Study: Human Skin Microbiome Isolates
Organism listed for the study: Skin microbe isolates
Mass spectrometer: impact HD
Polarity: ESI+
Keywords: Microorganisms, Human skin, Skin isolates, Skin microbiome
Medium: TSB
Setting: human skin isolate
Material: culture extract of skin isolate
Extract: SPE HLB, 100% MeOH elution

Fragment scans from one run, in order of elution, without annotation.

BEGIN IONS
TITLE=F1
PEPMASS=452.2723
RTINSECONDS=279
81.034 4
95.052 3
97.069 4
121.071 10
130.973 3
135.089 8
149.107 5
205.019 4
237.206 4
280.249 8
311.245 100
312.248 21
END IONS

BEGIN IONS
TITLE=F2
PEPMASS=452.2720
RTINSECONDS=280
69.031 3
81.033 3
83.049 9
93.035 5
95.053 6
97.068 6
107.054 4
110.040 3
111.086 4
121.071 9
130.974 3
135.089 10
148.985 4
149.107 3
219.192 3
237.204 7
280.248 10
311.246 100
312.247 30
END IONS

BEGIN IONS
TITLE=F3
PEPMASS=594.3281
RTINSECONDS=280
70.027 5
84.046 5
120.051 6
129.074 7
153.040 6
169.109 5
184.089 9
213.120 10
221.112 10
229.136 11
241.117 57
242.120 17
249.107 31
250.109 6
263.124 5
269.114 100
270.118 15
310.179 75
311.182 25
338.175 34
339.179 8
366.172 9
END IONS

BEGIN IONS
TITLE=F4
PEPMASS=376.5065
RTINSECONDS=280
110.042 15
112.960 18
116.955 14
120.055 11
129.074 28
130.975 44
148.987 55
166.999 22
175.004 13
211.064 25
215.159 10
217.112 10
223.029 43
244.151 12
263.121 12
272.165 12
318.229 22
319.126 19
319.238 11
343.166 32
358.188 100
359.197 10
END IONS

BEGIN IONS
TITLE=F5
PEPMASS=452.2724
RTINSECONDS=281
70.028 5
84.044 3
95.053 3
97.068 6
98.952 6
102.022 4
107.057 4
111.086 3
129.074 4
130.974 18
135.089 4
148.985 12
150.983 3
166.954 5
205.018 9
223.028 9
261.107 4
280.253 13
281.256 7
311.246 100
312.249 31
313.247 5
END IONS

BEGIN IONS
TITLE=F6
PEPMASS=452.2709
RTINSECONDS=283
70.027 5
112.960 4
120.051 3
129.073 7
130.972 10
148.986 6
154.984 6
155.060 3
166.953 3
167.000 4
205.015 5
219.193 3
223.030 8
226.138 4
282.266 100
283.268 14
299.247 3
311.247 40
312.252 8
449.275 4
END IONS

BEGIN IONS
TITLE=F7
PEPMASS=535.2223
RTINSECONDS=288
70.026 13
84.046 9
116.038 6
129.074 13
136.047 13
148.988 8
197.109 6
226.136 11
263.123 12
369.129 6
387.143 10
405.153 14
423.165 14
424.171 7
443.172 23
461.183 100
462.188 29
463.185 10
479.197 30
480.194 8
532.367 8
533.376 24
END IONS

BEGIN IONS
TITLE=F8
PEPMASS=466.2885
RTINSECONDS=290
69.030 4
70.026 4
81.035 5
83.049 4
95.051 9
97.068 4
110.039 5
120.050 4
121.071 4
129.072 5
130.972 7
135.088 13
148.989 5
166.997 6
184.967 5
233.209 5
268.124 3
294.271 7
325.262 100
326.266 32
335.143 7
353.166 4
END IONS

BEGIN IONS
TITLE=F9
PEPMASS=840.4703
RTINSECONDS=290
70.026 6
130.976 6
150.982 5
211.124 8
255.099 9
263.125 7
276.107 5
283.093 100
284.096 17
303.101 52
304.101 13
344.164 18
345.171 5
372.163 46
373.169 11
400.157 36
401.163 11
497.210 14
498.220 5
610.303 10
611.307 6
644.011 5
END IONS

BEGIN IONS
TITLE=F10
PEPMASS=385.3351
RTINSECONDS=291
84.045 100
85.048 8
95.051 5
109.069 5
110.041 7
120.053 5
129.073 53
130.058 96
130.974 9
131.059 8
133.008 6
147.087 47
148.090 6
148.985 14
215.118 5
385.332 12
END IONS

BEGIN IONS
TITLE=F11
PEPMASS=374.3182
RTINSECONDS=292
130.974 14
148.986 4
223.029 6
255.216 100
256.219 21
END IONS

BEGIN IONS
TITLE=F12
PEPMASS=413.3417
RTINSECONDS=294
70.027 9
95.052 3
97.043 4
112.055 9
114.070 3
115.055 10
116.040 31
130.068 9
133.036 3
157.083 4
158.067 61
159.071 5
175.096 41
176.097 3
256.251 3
353.305 5
354.291 32
355.294 10
395.328 3
396.313 24
397.317 7
413.342 100
END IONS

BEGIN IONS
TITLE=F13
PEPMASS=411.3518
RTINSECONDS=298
70.027 10
84.046 85
85.048 10
109.070 9
112.055 40
114.071 11
115.056 9
116.040 35
119.053 7
129.074 75
130.059 100
131.060 6
147.086 59
158.068 97
159.070 7
175.096 50
256.246 8
353.310 8
354.289 42
355.296 8
396.313 29
411.348 28
END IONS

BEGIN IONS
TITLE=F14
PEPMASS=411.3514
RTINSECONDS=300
70.028 9
83.049 5
84.045 61
85.047 5
103.026 4
109.073 5
112.048 6
115.057 7
116.038 7
120.051 7
129.073 61
130.058 100
131.060 8
133.038 5
135.087 5
147.086 63
148.986 5
158.067 14
169.109 5
175.095 15
191.091 6
411.351 40
END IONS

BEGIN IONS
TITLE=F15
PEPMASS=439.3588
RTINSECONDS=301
70.027 11
95.052 3
109.070 3
112.056 13
114.072 6
115.056 11
116.040 31
117.045 3
130.069 8
158.068 61
159.068 5
175.096 44
176.099 3
229.136 3
336.316 4
379.322 4
380.309 20
381.310 9
422.332 15
423.335 6
437.189 3
439.359 100
END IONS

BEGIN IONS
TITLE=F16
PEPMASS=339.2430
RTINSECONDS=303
79.019 6
93.035 8
97.032 13
107.052 8
130.973 6
135.089 7
153.065 37
153.101 20
154.070 7
155.081 8
167.123 6
183.121 6
195.115 13
196.122 6
209.133 22
223.149 12
237.167 9
265.238 14
293.234 100
294.239 25
321.230 43
322.241 12
END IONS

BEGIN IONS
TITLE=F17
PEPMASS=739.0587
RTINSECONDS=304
86.061 20
115.007 17
120.050 13
136.048 21
201.100 9
245.060 11
245.114 10
249.142 9
259.079 8
263.125 17
273.112 24
277.102 9
293.100 9
358.148 10
422.146 13
441.296 13
499.181 9
622.035 10
644.010 100
645.014 14
699.485 9
737.470 12
END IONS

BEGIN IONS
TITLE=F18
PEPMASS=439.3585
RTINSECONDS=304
70.026 17
95.052 4
110.038 4
112.055 14
115.056 12
116.040 20
117.042 4
130.069 7
158.067 46
159.071 6
175.096 30
176.100 8
183.125 5
229.138 7
269.024 8
336.317 4
380.311 27
381.311 7
422.333 18
423.334 6
437.188 4
439.357 100
END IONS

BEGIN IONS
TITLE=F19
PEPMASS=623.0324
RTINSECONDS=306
269.922 5
287.934 5
289.929 8
290.915 5
291.926 5
329.947 6
331.943 14
333.938 5
351.950 9
353.947 5
393.963 25
395.961 5
413.971 15
415.966 14
455.983 21
457.979 7
475.990 24
477.985 41
540.004 100
541.005 10
558.015 36
623.031 86
END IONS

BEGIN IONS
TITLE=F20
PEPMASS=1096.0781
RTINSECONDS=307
148.985 9
168.996 8
245.072 8
273.112 21
274.113 7
402.157 12
517.189 41
586.393 10
587.403 9
664.265 46
665.266 10
699.484 9
827.333 13
895.507 8
903.569 19
904.583 12
945.486 9
956.381 10
1016.663 13
1096.073 100
END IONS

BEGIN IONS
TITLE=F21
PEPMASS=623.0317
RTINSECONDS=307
269.923 5
287.934 5
289.930 7
290.912 4
291.926 5
331.943 14
333.939 5
351.951 11
353.945 6
373.957 5
393.963 26
395.958 5
413.971 16
415.966 13
455.981 23
457.980 9
475.989 26
477.986 43
540.003 100
541.005 10
558.015 35
623.032 93
END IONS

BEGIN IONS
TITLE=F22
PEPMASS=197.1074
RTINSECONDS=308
70.027 29
72.043 20
98.026 58
98.941 5
100.042 10
111.997 7
123.062 5
124.081 57
125.041 5
126.050 4
137.044 7
141.110 23
152.080 6
153.042 16
153.111 5
154.048 100
155.052 5
169.109 34
180.079 8
195.092 5
197.107 52
END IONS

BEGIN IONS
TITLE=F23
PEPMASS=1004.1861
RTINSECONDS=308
212.085 15
247.088 6
327.119 17
344.147 100
345.149 11
509.167 6
608.239 3
644.260 8
645.267 4
END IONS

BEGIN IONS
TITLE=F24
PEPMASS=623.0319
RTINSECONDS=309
125.962 4
269.922 5
289.930 8
290.915 4
291.926 4
331.943 13
333.938 5
351.950 10
353.946 5
373.955 4
393.963 22
413.970 16
415.966 15
455.982 21
457.979 7
475.991 24
477.985 38
478.985 5
540.004 100
541.007 9
558.015 35
623.032 81
END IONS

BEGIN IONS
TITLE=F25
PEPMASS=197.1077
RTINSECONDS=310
70.027 28
72.043 10
98.026 47
98.942 4
100.041 11
124.083 41
135.063 6
137.042 5
141.114 7
153.041 15
154.048 100
169.109 31
180.079 9
197.107 38
END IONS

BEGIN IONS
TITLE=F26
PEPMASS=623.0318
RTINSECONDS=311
125.962 4
269.923 5
287.934 4
289.930 8
290.915 4
291.925 4
331.943 13
333.939 5
351.951 10
353.945 4
373.956 5
393.962 24
413.971 15
415.966 14
455.982 19
457.976 7
475.989 22
477.985 40
540.004 100
541.005 9
558.015 33
623.032 83
END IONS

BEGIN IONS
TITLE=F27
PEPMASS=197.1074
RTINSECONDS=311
70.027 43
72.043 16
98.027 49
100.043 15
111.995 5
124.083 48
125.080 4
126.013 4
126.050 5
132.929 4
135.061 4
137.044 12
141.112 12
149.081 4
152.080 5
153.041 12
154.048 100
155.053 13
169.110 21
180.079 9
195.091 5
197.107 47
END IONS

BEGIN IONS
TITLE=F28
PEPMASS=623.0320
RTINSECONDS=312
269.923 4
289.931 8
290.915 4
291.926 4
331.944 13
351.951 10
353.947 4
373.956 4
393.963 22
395.957 4
413.970 15
415.967 12
455.982 21
457.979 6
475.990 23
477.985 38
540.004 100
541.006 10
558.016 32
623.032 85
END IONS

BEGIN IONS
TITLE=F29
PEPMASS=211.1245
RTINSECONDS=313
70.027 50
72.005 6
86.061 43
92.987 5
98.026 68
114.061 43
125.044 5
130.972 5
137.042 7
138.100 77
150.038 7
153.040 13
154.048 100
155.131 14
166.097 6
183.127 36
194.096 8
211.123 69
END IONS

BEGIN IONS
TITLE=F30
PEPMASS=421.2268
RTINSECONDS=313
112.959 18
114.096 12
130.973 88
146.956 29
148.986 100
149.987 11
156.052 10
166.999 31
186.944 11
205.014 10
211.122 20
221.036 21
243.924 10
251.032 11
274.916 13
321.130 48
322.135 17
351.954 16
360.235 11
393.964 16
419.175 30
421.225 75
END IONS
